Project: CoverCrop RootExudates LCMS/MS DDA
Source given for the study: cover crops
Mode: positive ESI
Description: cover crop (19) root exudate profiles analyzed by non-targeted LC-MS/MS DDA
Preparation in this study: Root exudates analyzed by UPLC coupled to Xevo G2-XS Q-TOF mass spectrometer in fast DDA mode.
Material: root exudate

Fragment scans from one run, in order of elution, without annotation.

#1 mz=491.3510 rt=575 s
316.1691 100
410.1308 95
369.1195 51
451.2490 46
383.0916 44
339.6829 39
201.1258 38
192.0460 35
250.1780 34
387.1492 33
204.0435 31
371.0142 31
410.1646 31
432.2401 31
250.9158 30
299.9046 30
450.2724 30
395.2985 29

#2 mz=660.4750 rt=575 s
133.0859 100
177.1110 44
89.0602 30
221.1398 25
503.3035 15
643.4795 15
273.2415 11
141.1657 11
87.0478 10
643.4542 9
265.1662 9
503.3212 9
85.1047 8
415.2476 8
644.4857 8
371.2300 8
504.3016 6
117.0956 5

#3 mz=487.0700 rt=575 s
365.1448 100
236.0459 58
99.0514 56
299.1313 52
453.3025 52
240.1512 51
336.2581 46
112.9000 44
265.1168 44
365.1678 44
420.2153 43
344.1136 32
375.7521 32
401.1482 32
365.1196 30
237.9507 29
429.2864 29
441.3311 29

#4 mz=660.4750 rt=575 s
133.0865 100
177.1133 54
503.3134 26
89.0583 25
89.0640 19
643.4658 16
265.1642 12
141.1646 11
644.4677 11
353.2254 10
221.1354 7
101.0616 6
265.1746 6
85.1021 6
273.2589 6
360.8643 6
309.1890 6
161.1154 5

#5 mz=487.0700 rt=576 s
447.2858 100
407.3280 84
447.2380 57
365.1400 51
417.2401 46
369.1524 45
246.2291 43
319.2021 43
265.1468 36
193.0657 34
299.9962 34
341.3601 34
289.9585 33
404.1862 32
441.1470 32
215.1270 29
430.1491 29
469.1810 29

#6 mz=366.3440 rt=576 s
112.1118 100
112.1188 16
279.1253 13
113.1149 10
209.0117 7
349.2719 7
325.2163 6
348.2241 6
201.0794 6
221.0578 5
325.1582 5
255.3042 5
155.0222 5
80.9471 5
97.1025 5
263.1269 5
285.0272 5
149.0626 4

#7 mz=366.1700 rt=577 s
112.1117 100
325.2169 27
229.1033 21
205.1337 21
151.0704 19
293.1688 19
239.0662 17
109.0656 16
196.0805 15
320.1524 15
113.0575 14
292.1224 13
135.1199 13
266.9304 13
123.0794 12
198.0393 12
221.0408 12
163.0798 12

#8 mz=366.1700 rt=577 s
112.1138 100
290.2146 54
325.1661 48
294.0355 37
325.1239 34
124.0922 26
80.0556 25
159.1182 25
249.1123 24
262.1956 24
133.1062 22
325.2222 22
284.1437 21
314.8725 20
113.1103 20
81.0674 18
113.0633 18
361.9439 18

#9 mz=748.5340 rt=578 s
133.0856 100
748.5332 47
731.5115 41
89.0610 28
591.3713 27
177.1122 20
732.5313 19
141.1736 14
141.1672 11
273.2445 10
131.0694 10
732.5034 10
221.1371 10
175.1006 9
731.5425 9
265.1629 8
141.1597 6
591.3476 6

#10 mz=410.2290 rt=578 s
269.1510 100
259.1675 81
323.1926 53
227.1443 50
117.0686 42
199.1448 40
255.1411 39
143.1054 37
131.0951 36
209.1301 36
263.1343 34
229.1565 33
313.1908 33
225.9934 30
369.1389 29
311.1642 28
349.3206 27
91.0620 26

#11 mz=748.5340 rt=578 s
748.5398 100
133.0873 83
177.1146 60
89.0628 45
731.5181 44
221.1368 34
732.5247 21
273.2437 21
591.3535 20
141.1621 16
175.1006 12
265.1717 10
441.2755 8
161.1238 8
117.0889 7
223.1506 7
485.2943 6
415.2481 5

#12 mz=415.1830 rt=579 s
375.1776 100
331.1721 92
339.1545 84
81.0706 68
206.1325 68
207.1568 66
292.0555 66
149.0929 63
189.0524 63
201.1262 63
387.1844 61
280.1041 58
139.0372 55
146.1627 55
67.0565 53
291.0613 53
310.0872 53
317.2078 53

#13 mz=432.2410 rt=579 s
311.2923 100
312.3056 60
121.1046 19
364.2596 17
302.9008 16
333.1760 15
389.2186 15
133.0946 11
301.1364 10
350.2572 10
163.0309 10
80.0514 9
134.9749 9
306.1799 9
397.1685 8
425.0855 8
152.0661 8
269.2314 8

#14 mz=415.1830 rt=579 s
375.2234 100
147.1245 77
119.0881 55
132.1064 51
241.0729 51
334.8331 34
378.0359 34
373.1570 33
267.0894 30
95.0890 29
113.0161 29
327.1487 29
331.2232 29
119.0822 28
143.0858 28
301.1451 28
357.1980 28
71.0845 25

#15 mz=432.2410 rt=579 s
311.2922 100
311.3047 68
312.3017 64
359.0571 41
313.0745 32
89.0579 24
263.2081 20
311.3183 16
407.2626 15
277.1276 12
290.1660 12
410.3181 12
415.2776 11
141.0438 11
201.0367 11
347.2527 11
375.7084 11
415.2278 11

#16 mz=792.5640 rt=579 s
792.5720 100
775.5441 30
177.1124 25
133.0851 22
133.0926 16
89.0593 13
776.5422 13
441.2764 6
635.3965 6
141.1648 6
273.2559 5
73.0660 4
274.2450 4
355.0301 4
273.2416 4
635.3748 4
758.4147 3
353.2142 3

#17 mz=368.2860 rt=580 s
250.2183 100
222.2247 55
166.1626 21
251.2203 21
152.1447 16
109.1027 11
138.1255 10
83.0853 8
139.1317 8
138.1372 8
180.1746 7
100.1130 6
232.2102 6
345.7569 6
324.3275 5
162.1212 5
176.1506 5
121.0993 5

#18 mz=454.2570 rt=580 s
125.1211 100
277.0653 98
356.3525 84
372.1635 71
375.2514 69
195.0981 62
233.9225 59
139.0667 57
164.8817 53
164.9495 50
428.1152 48
191.1883 45
413.1676 45
299.1534 43
240.0906 41
341.7033 41
372.9507 41
301.1315 40

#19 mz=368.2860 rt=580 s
250.2143 100
222.2221 54
250.2283 37
166.1613 21
251.2190 15
138.1254 15
232.2103 13
100.1177 12
324.3203 11
121.1006 8
79.0533 8
81.0800 7
176.1422 7
166.1692 7
124.1165 7
152.1419 7
180.1740 6
103.9594 6

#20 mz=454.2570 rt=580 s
431.1754 100
264.7144 91
371.1683 89
410.2632 80
239.1611 78
435.3038 78
372.1665 75
409.2793 71
166.1643 65
363.3275 56

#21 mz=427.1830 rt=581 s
311.2966 100
210.0859 20
110.0343 14
89.0622 12
223.0922 4
130.0461 3

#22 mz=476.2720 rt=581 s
419.2947 100
133.0967 89
438.4180 89

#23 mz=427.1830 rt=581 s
311.2969 100
210.0884 7
309.1289 6
387.2565 4
157.1503 3
89.0545 3

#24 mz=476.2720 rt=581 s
476.2953 100
475.9647 1

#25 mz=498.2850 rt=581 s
375.1291 100

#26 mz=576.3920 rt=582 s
277.2160 100
233.1931 82
133.0862 70
89.0629 38
278.2269 36
447.2506 34
559.3755 31
133.0950 27
177.1135 26
121.0681 22
560.3754 21
447.2743 19
559.3920 18
448.2642 18
191.1130 16
221.1285 16
209.1156 16
278.2137 16

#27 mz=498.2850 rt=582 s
89.0642 100

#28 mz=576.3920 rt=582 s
133.0869 100
277.2223 57
277.2111 48
177.1154 43
133.0946 37
559.3863 34
89.0612 30
278.2213 29
447.2686 28
165.0874 27
233.1892 19
209.1145 17
448.2708 16
255.1569 13
321.2372 13
321.2506 13
121.0748 13
253.1437 12

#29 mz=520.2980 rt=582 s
500.9330 100

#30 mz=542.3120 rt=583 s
343.2396 100
502.3492 82
439.9893 64

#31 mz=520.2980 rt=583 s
520.3208 100

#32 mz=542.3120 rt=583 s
177.1230 100

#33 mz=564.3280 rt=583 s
347.6692 100
386.2042 75

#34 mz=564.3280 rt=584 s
564.3467 100

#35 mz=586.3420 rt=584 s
281.1400 100

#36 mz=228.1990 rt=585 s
102.0929 100
88.0768 84
116.1099 30
74.0647 30
102.0851 15
74.0581 13
101.9674 11
97.1010 9
71.0533 8
100.9703 8
95.0813 8
147.0927 8
187.0565 7
69.0696 7
144.1407 7
91.0574 7
172.1743 7
95.0948 7

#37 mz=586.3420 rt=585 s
529.3199 100
472.8095 94
505.0663 91

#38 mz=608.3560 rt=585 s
530.6538 100
545.3052 71
89.0640 69
519.5859 68
522.4782 65
531.2263 61
478.6918 60
80.0593 58
432.3518 56

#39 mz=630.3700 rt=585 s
586.3906 100
512.2769 87
627.5340 85
321.2456 63
378.1116 61
399.1825 56
613.2816 54
538.2083 51

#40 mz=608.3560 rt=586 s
485.7575 100
265.1758 59
102.0640 53
177.1180 48
567.2591 42
518.4214 37
420.2185 36
187.0470 33
90.0582 31
562.2706 31

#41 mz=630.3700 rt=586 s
452.0030 100
133.0823 86
462.8372 85
322.1358 76
516.1019 62
78.0328 61
99.0841 59
588.7896 55
483.0094 53
552.2713 53

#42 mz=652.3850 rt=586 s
596.3477 100
459.1835 85
606.9995 72
529.7410 65
635.3358 65
218.0561 63
418.3362 60
617.2491 60
499.5612 58
552.2435 55
554.1865 55
575.2957 55
386.2397 50
394.0669 50
562.2905 50
602.9318 50
607.2641 50
611.3997 50

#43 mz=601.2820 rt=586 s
210.0821 100
210.0958 71
123.0443 36
309.1317 25
501.2415 18
501.2564 15
493.2849 14
444.2079 12
309.2039 11
331.0576 9
417.1458 9
133.0863 9
314.1448 9
373.1219 9
297.0741 8
399.1929 8
583.3391 8
184.0699 8

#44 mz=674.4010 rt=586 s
655.0327 100
387.1394 83
634.3901 75
578.2979 66
321.1585 58
575.2520 51
486.6541 49
634.2203 47
662.9889 47
267.0732 42
397.3355 42
577.2800 42
462.1654 40
629.3284 40
133.0837 38
539.2116 38
581.8861 38
583.0257 38

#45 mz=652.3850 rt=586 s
652.3923 100
435.9914 5
585.2532 5
399.1871 5
484.2550 3
363.2056 2
550.8424 2
502.2900 2
560.9462 2
569.2054 2
574.2691 2
221.1381 2
356.0434 2
572.5187 2
177.1011 2
255.2032 2
446.9171 2
560.2858 2

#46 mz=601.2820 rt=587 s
210.0919 100
178.0793 36
210.0823 34
309.1323 28
110.0370 21
494.7283 15
502.2575 14
123.0387 13
384.9055 13
151.0963 12
578.0755 11
478.2018 11
306.2062 8
346.2271 8
537.3101 8
230.0805 8
233.0444 8
371.1672 7

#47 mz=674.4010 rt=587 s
606.5229 100
471.9588 78
628.1190 45
458.7055 44
581.3057 40
322.2524 37
556.3940 37
448.9065 35
223.1194 33
633.3300 33
666.7800 33
383.2755 32
597.3752 32
102.0659 31
332.1668 31
628.1674 31
250.1630 29
365.1072 29

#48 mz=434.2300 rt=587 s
181.1648 100
309.0677 65
356.4032 42
173.1450 39
287.9752 39
339.0686 39
394.1722 39
388.2899 39
213.1443 38
319.1093 38
336.1880 38
374.2924 38
205.0500 36
322.1268 36
394.1256 36
394.2593 33
192.9123 32
225.1572 32

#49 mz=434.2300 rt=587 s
312.3085 100
378.7079 65
393.1656 58
313.1960 55
203.0145 53
328.2517 53
393.2115 44
388.2947 39
281.1947 38
311.8294 36
316.1981 36
349.1122 36
416.3291 35
262.1393 32
349.0912 32
235.1339 30
393.1868 30
135.1199 29

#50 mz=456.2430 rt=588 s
358.2445 100
204.1492 93
411.0917 69
393.1844 45
374.9777 40
397.2363 37
126.0352 35
439.2500 34
244.1449 32
303.2330 32
395.0520 30
411.1014 30
246.0339 29
341.0663 29
399.1498 29
211.0570 28
210.0335 27
267.2307 27

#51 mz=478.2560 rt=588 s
324.1371 100
428.2017 83
385.7291 66
316.1285 60
356.1014 55
209.1209 47
235.2060 47
307.2338 47
314.7673 45
350.0658 45
419.1531 45
266.9021 43
420.3127 43
258.1459 41
135.1135 40
392.1967 40
426.3112 40
279.0880 36

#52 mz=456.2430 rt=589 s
411.0928 100
411.0768 81
207.9914 79
416.2307 79
167.0761 70
151.1156 67
127.0797 65
291.2730 56
358.2086 51
415.1680 49
415.2554 47
185.1361 46
353.1805 46
106.0371 44
320.1861 44
313.1458 42
435.2889 42
189.0257 40

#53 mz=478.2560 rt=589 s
318.1811 100
110.0409 92
115.9904 86
162.9669 69
312.1978 69
358.1062 69
391.0443 69
259.1394 67
387.2121 67
396.8507 67
419.2722 67
125.0685 58
252.1342 58
264.1106 58
419.2019 58
441.3338 58
350.1708 56
460.3223 56

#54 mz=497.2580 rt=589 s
355.9242 100
234.0733 79
332.2488 79
335.0937 60
271.1673 57
371.1709 55
209.2067 53
456.0255 53
225.0401 51
374.9256 51
454.1891 51
457.2105 51
459.7946 51
140.0652 49
210.0988 47
251.1582 47
274.1534 47
345.2415 47

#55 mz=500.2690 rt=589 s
465.3109 100
110.0404 96
110.0345 91
378.1010 87
210.0867 83
97.1023 79
311.1613 74
443.1401 53
445.1995 53
263.2397 47
276.1320 44
429.2987 40
400.1950 39
355.1470 37
377.0167 37
269.3022 36
295.1349 36
423.3141 34

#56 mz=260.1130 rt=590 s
245.1195 100
244.1217 22
246.1238 18
155.0130 12
191.0896 11
122.9761 10
149.0915 10
219.1050 10
77.0399 10
136.9205 8
139.0079 8
140.0040 8
161.1292 8
201.0432 8
69.0336 8
217.1020 8
136.9262 8
244.1082 7

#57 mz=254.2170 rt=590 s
172.1701 100
88.0780 13
173.1753 10
102.0944 5
102.0874 4

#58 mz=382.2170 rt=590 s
285.0490 100
257.1707 75
261.1126 70
200.1771 65
327.1462 60
111.0354 57
300.1929 55
202.0609 48
341.2149 47
219.2157 43
301.1807 43
255.8793 42
273.1617 39
111.0063 38
167.0752 34
241.1271 34
322.1774 34
129.0689 32

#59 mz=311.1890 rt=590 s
279.1274 100
294.1408 48
183.0092 32
295.1530 26
249.1746 21
93.0762 14
129.0726 13
266.1141 13
191.1654 11
265.1040 11
201.0398 10
214.1674 10
251.1297 9
82.9487 9
251.1032 8
147.0570 7
177.0526 7
280.1235 7

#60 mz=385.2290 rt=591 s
302.2813 100
334.1100 98
308.0067 95
299.1933 93
345.2497 90
273.2705 74
327.2522 74
248.2250 64
183.1176 59
323.0452 57
157.0869 52
119.0836 50
175.0361 48
206.2014 43
279.1441 43
293.2174 43
368.0644 43
226.9148 41

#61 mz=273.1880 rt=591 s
259.1411 100
245.1650 77
256.2695 50
69.0709 47
258.1286 44
266.8927 40
147.0940 39
258.1396 39
163.1479 38
238.8981 37
185.1056 36
147.0805 34
230.1206 33
173.0611 32
149.1043 31
241.8994 31
132.0896 30
155.0919 29

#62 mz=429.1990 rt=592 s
201.2148 100
210.9718 66
310.0473 41
371.2811 41
110.0345 37
200.2143 34
311.2930 34
211.0826 31
371.1691 31
372.2824 31
210.1336 30
247.0756 30
307.2059 26
83.0436 25
120.0870 24
210.0902 21
147.1190 21
266.0860 21

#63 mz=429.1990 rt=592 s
371.2823 100
231.1384 56
210.0885 51
110.0316 42
371.2953 32
123.0512 29
260.2410 28
124.0469 27
207.0743 27
363.2074 25
370.9881 23
165.1313 21
297.0518 19
347.2715 18
210.0978 17
311.2909 17
306.1148 16
346.9900 16

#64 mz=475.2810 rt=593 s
391.1552 100
215.1395 98
317.2056 60
228.9615 58
202.1743 56
434.2188 56
234.1660 55
315.1051 55
237.1497 53
204.9168 51
457.2861 51
415.3118 45
181.0860 44
339.1948 44
342.0956 42
394.9177 40
376.8448 38
401.1860 38

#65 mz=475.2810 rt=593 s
375.1433 100
184.8926 50
352.1436 41
212.1430 35
353.2950 32
370.9823 31
204.9834 29
274.9981 28
394.1967 28
435.2513 28
360.2418 27
100.1102 26
184.0745 26
221.0428 26
253.0789 26
107.9642 24
166.9961 24
434.2563 24

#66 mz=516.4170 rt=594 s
498.4294 100
499.4406 44
499.4582 18
476.2626 14
499.4225 9
486.7805 9
499.3504 7
374.1534 7
399.1723 6
119.0900 6
337.2166 6
481.4096 6
85.1064 5
205.0859 5
217.1174 5
241.1943 5
457.7278 5
343.1548 5

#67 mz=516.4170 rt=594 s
498.4298 100
499.4390 23
516.4133 20
72.0422 18
417.1758 8
82.9460 6
107.0896 6
373.2478 5
427.2511 5
457.1092 5
477.2000 4
117.8490 4
398.3302 4
476.3229 4
506.7935 4
166.0482 4
246.1823 4
441.2122 4

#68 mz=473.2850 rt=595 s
271.0632 100
351.1293 48
351.1687 46
131.0688 41
210.0963 38
291.2378 36
393.2625 34
351.1537 33
137.0596 30
429.2333 30
428.1185 28
456.2857 28
276.1884 27
400.0616 27
438.7830 27
105.0707 26
387.0367 26
352.1434 25

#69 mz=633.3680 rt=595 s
219.1143 100
475.3210 100
283.1528 88
360.2190 88
460.2821 88
598.6896 67
417.2147 54
257.9812 52
301.0865 52
384.2406 52
125.0250 50
561.3879 50
606.0151 50
614.9738 50
508.0122 48
605.3120 48
626.2086 48
227.1242 44

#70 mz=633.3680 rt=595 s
454.1148 100
549.7711 94
405.2321 72
547.4086 62
469.1017 56
552.9857 46
206.8930 44
297.2408 44
599.4041 44
593.3941 42
603.8563 42
164.9238 40
199.0910 40
337.2250 38
182.0578 36
188.1013 36
347.1151 36
350.9605 36

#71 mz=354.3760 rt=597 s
254.8703 100
214.2524 25
255.8630 25
336.2303 23
255.8721 21
210.8888 20
186.2273 16
268.1493 15
315.2330 15
335.1851 15
158.9700 14
211.0664 13
222.1142 13
230.9542 13
313.2202 13
153.0529 12
164.1148 12
241.1082 12

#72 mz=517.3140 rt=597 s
517.3192 100
476.2664 20
459.3335 13
395.1086 10
305.0096 9
459.3190 9
290.2136 7
428.5189 7
435.1888 7
361.2315 6
489.4125 6
324.1787 6
428.1013 6
434.1619 6
459.2749 6
306.1656 5
385.3374 5
458.1668 5

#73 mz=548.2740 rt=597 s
548.2797 100
407.2369 30
500.8208 27
379.9004 16
94.0686 14
457.2898 14
303.2062 14
340.1657 14
424.1461 14
213.1106 13
361.2101 13
405.1996 13
131.0727 12
426.1422 12
498.2814 12
397.8143 11
114.0512 10
461.3077 10

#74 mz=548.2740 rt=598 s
310.8523 100
407.2364 67
426.1529 56
431.1218 47
165.0714 40
137.0627 39
341.0241 38
371.1691 36
243.0661 32
287.0061 29
513.3117 29
237.1797 28
390.2205 28
142.0188 27
466.0937 26
472.3098 26
507.3773 26
113.1020 25
